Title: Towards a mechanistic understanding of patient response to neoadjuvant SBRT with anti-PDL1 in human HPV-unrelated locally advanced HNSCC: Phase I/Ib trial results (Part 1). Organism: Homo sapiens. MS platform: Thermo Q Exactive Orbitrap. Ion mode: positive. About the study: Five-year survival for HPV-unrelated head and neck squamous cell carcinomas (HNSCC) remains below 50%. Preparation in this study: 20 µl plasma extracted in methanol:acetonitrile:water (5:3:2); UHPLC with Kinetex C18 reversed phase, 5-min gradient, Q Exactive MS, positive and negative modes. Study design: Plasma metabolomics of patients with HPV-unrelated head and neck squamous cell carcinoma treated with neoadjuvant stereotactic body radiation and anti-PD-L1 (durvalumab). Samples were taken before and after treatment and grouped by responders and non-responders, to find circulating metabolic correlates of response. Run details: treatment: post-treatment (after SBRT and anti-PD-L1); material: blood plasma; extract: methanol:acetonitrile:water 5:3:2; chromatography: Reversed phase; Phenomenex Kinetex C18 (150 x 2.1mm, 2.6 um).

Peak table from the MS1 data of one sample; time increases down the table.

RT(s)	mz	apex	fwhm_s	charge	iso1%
228	198.011	6.6e4	1	-	-
228	74.033	6.5e4	1	-	-
228	143.060	6.5e4	2	-	-
228	226.216	6.5e4	1	-	-
228	478.293	2.9e5	3	-	-
228	180.044	2.6e5	9	-	-
228	748.585	2.6e5	5	-	-
228	237.020	1.9e5	9	-	-
228	391.778	1.5e5	3	-	-
228	82.023	1.5e5	1	-	-
228	756.553	1.4e5	6	-	-
228	302.176	1.1e5	1	-	-
228	110.009	1.1e5	8	-	-
228	191.015	1.0e5	4	-	-
228	131.022	9.8e4	9	-	-
228	542.322	8.8e4	8	-	-
228	150.988	8.6e4	7	-	-
228	794.604	6.7e4	3	-	-
228	108.525	6.5e4	1	-	-
229	410.762	1.6e5	3	-	-
229	412.777	1.6e5	4	2	41
229	203.066	1.5e5	10	-	-
229	732.553	1.4e5	5	1	45
229	125.000	1.0e5	4	-	-
229	759.637	9.9e4	5	-	-
229	768.589	9.8e4	6	-	-
229	690.562	7.6e4	4	-	-
229	785.650	1.1e5	4	1	62
230	807.572	1.8e5	6	-	-
230	468.308	1.7e5	4	-	-
230	546.355	1.5e5	5	-	-
230	757.557	7.7e4	6	-	-
230	107.026	5.8e4	2	-	-
230	132.531	2.8e5	5	-	-
230	675.543	2.1e5	6	1	39
230	352.291	1.6e5	4	-	-
230	82.066	1.4e5	12	-	-
230	108.523	1.2e5	7	-	-
230	749.588	1.2e5	6	-	-
230	811.667	1.1e5	5	-	-
230	510.355	1.1e5	7	-	-
230	813.683	9.9e4	5	-	-
230	301.168	8.8e4	6	-	-
230	280.149	8.1e4	5	-	-
230	129.525	8.0e4	4	-	-
230	449.995	7.4e4	2	-	-
230	110.522	1.4e5	1	-	-
230	166.004	9.9e4	11	-	-
230	111.520	9.3e4	9	-	-
230	227.485	5.8e4	3	-	-
231	80.050	2.3e5	18	-	-
231	689.559	1.6e5	5	-	-
231	691.011	1.5e5	2	-	-
231	185.056	1.3e5	3	-	-
231	141.983	1.2e5	7	-	-
231	184.986	1.1e5	6	-	-
231	82.023	1.0e5	2	-	-
231	280.655	1.0e5	4	-	-
231	132.035	8.4e4	4	-	-
231	387.036	8.3e4	2	-	-
231	570.355	7.6e4	6	-	-
231	207.018	7.3e4	5	-	-
231	103.032	6.7e4	9	-	-
231	547.358	6.5e4	4	-	-
231	88.113	5.7e4	3	-	-
231	141.952	5.6e4	2	-	-
231	82.639	1.7e5	3	-	-
231	83.487	1.7e5	2	-	-
231	133.993	1.2e5	3	-	-
231	109.023	1.1e5	7	-	-
231	124.087	2.8e5	7	-	-
231	497.343	2.7e5	8	-	-
231	156.991	2.4e5	9	-	-
231	168.999	1.9e5	14	-	-
231	124.957	1.7e5	9	-	-
231	110.522	1.7e5	4	-	-
231	342.278	1.6e5	5	-	-
231	181.014	1.3e5	6	-	-
231	192.022	1.1e5	13	-	-
231	90.508	1.0e5	9	-	-
231	729.590	9.8e4	5	-	-
231	329.270	8.9e4	3	-	-
231	193.504	7.9e4	7	-	-
231	108.962	7.1e4	11	-	-
231	363.997	7.1e4	3	-	-
231	502.293	6.8e4	4	-	-
231	336.278	6.3e4	2	-	-
231	166.064	5.9e4	10	-	-
231	207.501	5.9e4	9	-	-
231	198.011	5.7e4	7	-	-
232	568.340	1.9e5	6	1	36
232	482.324	1.9e5	6	-	-
232	137.037	1.3e5	9	-	-
232	206.085	1.2e5	13	-	-
232	380.256	1.2e5	8	-	-
232	376.046	8.7e4	4	-	-
232	377.045	8.0e4	5	-	-
232	120.085	7.9e4	11	-	-
232	213.983	6.0e4	5	-	-
232	111.522	9.3e4	7	-	-
232	158.986	9.1e4	9	-	-
232	91.505	6.1e4	4	-	-
233	98.985	2.3e5	29	-	-
233	150.996	2.3e5	15	-	-
233	89.507	2.0e5	5	-	-
233	199.069	1.2e5	10	-	-
233	174.514	1.0e5	3	-	-
233	224.992	8.0e4	5	-	-
233	338.017	7.7e4	7	-	-
233	147.113	7.6e4	14	-	-
233	103.059	6.2e4	15	-	-
233	127.972	5.5e4	12	-	-
233	117.025	4.3e4	2	-	-
233	336.018	4.1e4	3	-	-
233	512.335	2.0e5	3	-	-
233	393.002	5.9e4	5	-	-
233	71.061	4.3e4	3	-	-
233	83.041	6.5e4	2	-	-
233	112.040	6.0e4	8	-	-
233	87.092	4.9e4	8	-	-
233	96.045	4.9e4	5	-	-
234	171.076	9.3e4	4	-	-
234	297.243	5.1e4	8	-	-
234	98.080	5.0e4	4	-	-
234	70.041	4.6e4	6	-	-
234	335.019	5.2e4	5	-	-
234	172.523	1.1e5	3	-	-
234	332.038	9.8e4	5	-	-
234	369.025	9.0e4	8	-	-
234	171.959	8.8e4	7	-	-
234	370.023	8.7e4	6	-	-
234	212.986	8.6e4	5	-	-
234	513.338	7.5e4	3	-	-
234	658.223	6.4e4	4	-	-
234	185.023	5.9e4	3	-	-
234	356.010	5.7e4	8	-	-
234	192.062	5.7e4	6	-	-
234	154.050	5.0e4	3	-	-
234	300.049	5.0e4	4	-	-
234	85.062	4.6e4	5	-	-
235	362.049	1.1e5	3	-	-
235	321.023	1.0e5	4	-	-
235	629.104	8.6e4	10	-	-
235	161.015	8.5e4	3	-	-
235	323.019	6.5e4	3	-	-
235	82.015	6.0e4	23	-	-
235	130.035	5.5e4	8	-	-
235	181.072	5.2e4	6	-	-
235	291.012	1.5e5	3	-	-
235	182.526	1.2e5	4	-	-
235	196.024	1.0e5	9	-	-
235	293.007	8.4e4	3	-	-
235	378.240	7.6e4	5	-	-
235	153.066	5.8e4	7	-	-
235	165.068	4.2e4	3	-	-
235	175.511	1.9e5	9	-	-
235	372.330	6.7e4	5	-	-
235	446.120	6.4e4	7	-	-
235	103.039	4.5e4	3	-	-
235	253.216	4.0e4	3	-	-
236	179.091	1.8e5	16	-	-
236	140.011	1.6e5	13	-	-
236	160.080	1.0e5	11	-	-
236	354.012	9.2e4	14	-	-
236	140.021	8.2e4	12	-	-
236	508.376	8.0e4	7	-	-
236	194.118	7.0e4	18	-	-
236	186.131	6.7e4	9	-	-
236	118.065	6.3e4	27	-	-
236	339.038	6.3e4	6	-	-
236	217.105	6.1e4	12	-	-
236	146.118	5.0e4	2	-	-
236	613.112	4.8e4	3	-	-
236	153.033	4.7e4	8	-	-
236	380.037	3.9e4	2	-	-
236	141.959	3.7e4	3	-	-
236	656.225	1.2e5	16	-	-
236	350.015	1.1e5	10	-	-
236	494.324	5.6e4	6	-	-
236	94.066	5.2e4	6	-	-
236	188.536	4.9e4	6	-	-
236	133.097	6.2e4	13	-	-
237	158.118	5.2e4	9	-	-
237	142.967	4.4e4	4	-	-
237	299.080	3.9e4	3	-	-
237	165.983	2.3e5	15	-	-
237	609.146	1.9e5	11	-	-
237	125.530	1.9e5	15	-	-
237	154.967	1.2e5	16	-	-
237	100.051	1.1e5	15	-	-
237	127.050	1.1e5	14	-	-
237	72.045	1.0e5	16	-	-
237	379.793	8.7e4	12	-	-
237	240.180	8.0e4	10	-	-
237	142.123	7.9e4	14	-	-
237	146.045	7.7e4	6	-	-
237	193.999	6.5e4	9	-	-
237	111.067	6.0e4	8	-	-
237	518.094	5.8e4	4	-	-
237	169.997	5.7e4	11	-	-
237	256.263	4.5e4	8	-	-
237	224.128	4.4e4	4	-	-
237	332.048	4.0e4	5	-	-
238	110.023	2.0e5	9	-	-
238	101.035	6.6e4	10	-	-
238	156.984	4.6e4	4	-	-
238	335.019	4.5e4	3	-	-
238	167.081	4.0e4	3	-	-
238	332.056	3.6e4	2	-	-
238	94.546	2.1e5	9	-	-
238	340.020	8.9e4	16	-	-
238	203.103	5.7e4	3	-	-
238	233.077	5.6e4	9	-	-
238	310.022	5.0e4	4	-	-
238	269.210	4.9e4	4	-	-
238	332.206	4.9e4	5	-	-
238	123.092	4.8e4	4	-	-
238	281.050	4.1e4	2	-	-
238	103.039	4.0e4	5	-	-
238	319.060	3.7e4	3	-	-
238	130.159	3.7e4	2	-	-
238	174.149	3.6e4	3	-	-
238	129.102	3.4e4	3	-	-
239	634.105	2.2e5	10	-	-
239	195.020	1.3e5	5	-	-
239	131.053	9.9e4	10	-	-
239	125.964	6.6e4	15	-	-
239	299.258	6.3e4	8	-	-
239	117.066	6.1e4	14	-	-
239	133.086	6.0e4	2	-	-
239	175.071	5.2e4	11	-	-
239	140.082	4.9e4	2	-	-
239	192.062	4.7e4	2	-	-
239	130.069	3.9e4	4	-	-
239	162.065	3.6e4	4	-	-
239	388.020	5.6e4	2	-	-
239	264.090	5.5e4	24	-	-
239	196.997	5.4e4	3	-	-
239	108.525	5.2e4	6	-	-
239	131.022	4.6e4	5	-	-
240	112.967	2.6e5	4	-	-
240	82.639	1.1e5	5	-	-
240	83.487	1.0e5	2	-	-
240	84.067	7.4e4	12	-	-
240	85.067	7.2e4	5	-	-
240	629.152	4.3e4	4	-	-
240	98.080	4.0e4	7	-	-
240	88.040	2.8e5	9	-	-
240	181.988	2.7e5	5	-	-
240	72.082	2.4e5	12	-	-
240	89.009	2.4e5	10	-	-
240	98.014	2.2e5	5	-	-
240	190.071	1.5e5	37	-	-
240	196.993	1.3e5	13	-	-
240	149.071	8.3e4	15	-	-
240	173.514	2.8e5	6	-	-
240	338.526	6.3e4	3	-	-
240	101.060	5.9e4	7	-	-
240	102.075	4.7e4	7	-	-
240	227.486	4.3e4	3	-	-
240	391.284	4.0e4	1	-	-
240	176.014	3.3e4	2	-	-
240	184.097	3.9e4	2	-	-
241	146.045	1.0e5	4	-	-
241	290.314	9.7e4	4	-	-
241	112.040	7.1e4	6	-	-
241	166.528	6.1e4	11	-	-
241	211.513	5.4e4	3	-	-
241	684.201	4.3e4	4	-	-
241	187.542	4.2e4	8	-	-
241	196.024	5.0e4	2	-	-
241	172.977	4.0e4	3	-	-
241	124.978	3.9e4	4	-	-
241	106.050	3.9e4	2	-	-
241	281.050	5.6e4	2	-	-
241	330.033	5.3e4	10	-	-
241	703.213	4.7e4	2	-	-
241	194.081	3.9e4	2	-	-
242	94.547	1.7e5	8	-	-
242	132.068	1.1e5	6	-	-
242	85.040	5.8e4	12	-	-
242	218.085	5.2e4	4	-	-
242	594.158	4.4e4	3	-	-
242	115.076	6.3e4	12	-	-
242	148.097	4.6e4	4	-	-
242	249.108	7.3e4	6	-	-
243	83.082	7.3e4	8	-	-
243	115.087	5.6e4	3	-	-
243	102.067	2.2e5	17	-	-
243	196.523	1.8e5	9	-	-
243	469.177	1.0e5	11	-	-
243	338.526	7.2e4	7	-	-
243	258.030	6.9e4	8	-	-
243	108.056	5.1e4	5	-	-
243	928.194	5.1e4	8	-	-
243	157.061	4.8e4	13	-	-
243	71.061	4.2e4	3	-	-
243	88.113	4.0e4	4	-	-
243	140.082	3.9e4	7	-	-
243	295.934	1.6e5	4	-	-
243	85.067	6.4e4	6	-	-
243	110.522	5.3e4	2	-	-
243	151.112	3.8e4	7	-	-
244	585.188	2.8e5	16	1	20
244	641.108	2.8e5	10	1	35
244	814.179	2.7e5	2	-	-
244	708.038	2.5e5	7	-	-
244	536.165	2.4e5	3	-	-
244	178.550	2.0e5	9	-	-
244	660.083	1.9e5	8	-	-
244	692.015	1.8e5	7	-	-
244	175.514	1.5e5	5	-	-
244	872.184	1.5e5	8	-	-
244	263.087	1.5e5	22	-	-
244	343.046	1.4e5	4	-	-
244	676.046	1.3e5	8	1	32
244	285.041	1.3e5	6	-	-
244	146.045	1.2e5	9	-	-
244	353.010	1.1e5	4	-	-
244	87.056	1.1e5	9	-	-
244	387.035	9.5e4	9	-	-
244	112.051	9.2e4	3	-	-
244	527.183	9.2e4	9	-	-
244	464.083	9.0e4	8	-	-
244	372.071	8.3e4	9	-	-
244	635.107	7.8e4	11	-	-
244	156.077	7.7e4	5	-	-
244	323.981	7.3e4	11	-	-
244	244.014	7.1e4	6	-	-
244	479.047	6.9e4	4	-	-
244	509.189	6.9e4	2	-	-
244	470.988	6.9e4	2	-	-
244	137.987	6.7e4	11	-	-
244	82.639	6.7e4	7	-	-
244	157.537	6.7e4	3	-	-
244	224.128	6.3e4	4	-	-
244	332.038	6.0e4	5	-	-
244	538.164	6.0e4	4	-	-
244	225.987	5.9e4	3	-	-
244	696.014	5.9e4	8	-	-
244	83.040	5.8e4	4	-	-
244	383.965	5.8e4	9	-	-
244	476.952	5.6e4	5	-	-
244	116.082	5.5e4	7	-	-
244	662.057	5.3e4	4	-	-
244	323.020	5.1e4	6	-	-
244	388.019	5.1e4	3	-	-
244	676.073	5.0e4	10	-	-
244	73.399	4.9e4	8	-	-
244	79.477	4.7e4	6	-	-
244	225.043	4.6e4	8	-	-
244	241.050	4.5e4	4	-	-
244	443.986	4.5e4	3	-	-
244	280.162	4.2e4	5	-	-
244	99.092	4.1e4	4	-	-
244	281.247	4.1e4	3	-	-
244	103.032	3.7e4	2	-	-
244	191.102	2.7e5	17	-	-
244	236.090	1.7e5	10	-	-
244	610.183	1.5e5	4	1	62
244	657.226	9.2e4	2	1	65
244	300.024	8.9e4	11	-	-
244	145.097	8.2e4	23	-	-
244	299.257	6.1e4	4	-	-
244	196.028	5.8e4	5	-	-
244	168.016	5.1e4	4	-	-
244	925.096	3.6e4	3	-	-
245	352.015	6.8e4	10	-	-
245	537.166	7.7e4	19	-	-
245	815.181	6.4e4	6	-	-
245	127.972	4.0e4	3	-	-
245	127.075	3.9e4	4	-	-
245	124.544	3.8e4	2	-	-
245	521.137	3.5e4	2	-	-
245	170.096	3.3e4	3	-	-
245	694.019	1.4e5	7	-	-
245	177.009	1.1e5	1	-	-
245	952.170	8.0e4	6	-	-
245	689.015	7.0e4	5	-	-
245	709.040	6.7e4	9	-	-
245	332.206	5.8e4	16	-	-
245	213.983	4.3e4	3	-	-
245	434.169	4.0e4	3	-	-
245	138.091	3.3e4	2	-	-
246	873.187	5.5e4	9	-	-
246	180.065	4.4e4	2	-	-
246	557.174	4.4e4	20	-	-
246	356.069	6.3e4	3	-	-
246	165.091	3.1e4	2	-	-
247	303.023	1.5e5	8	-	-
247	299.055	8.3e4	10	-	-
247	110.522	8.0e4	2	-	-
247	933.196	5.0e4	9	-	-
247	199.169	3.9e4	6	-	-
247	183.138	3.5e4	8	-	-
247	174.514	6.6e4	5	-	-
247	113.108	5.9e4	7	-	-
247	128.082	3.6e4	5	-	-
247	176.512	4.5e4	6	-	-
247	111.521	3.9e4	3	-	-
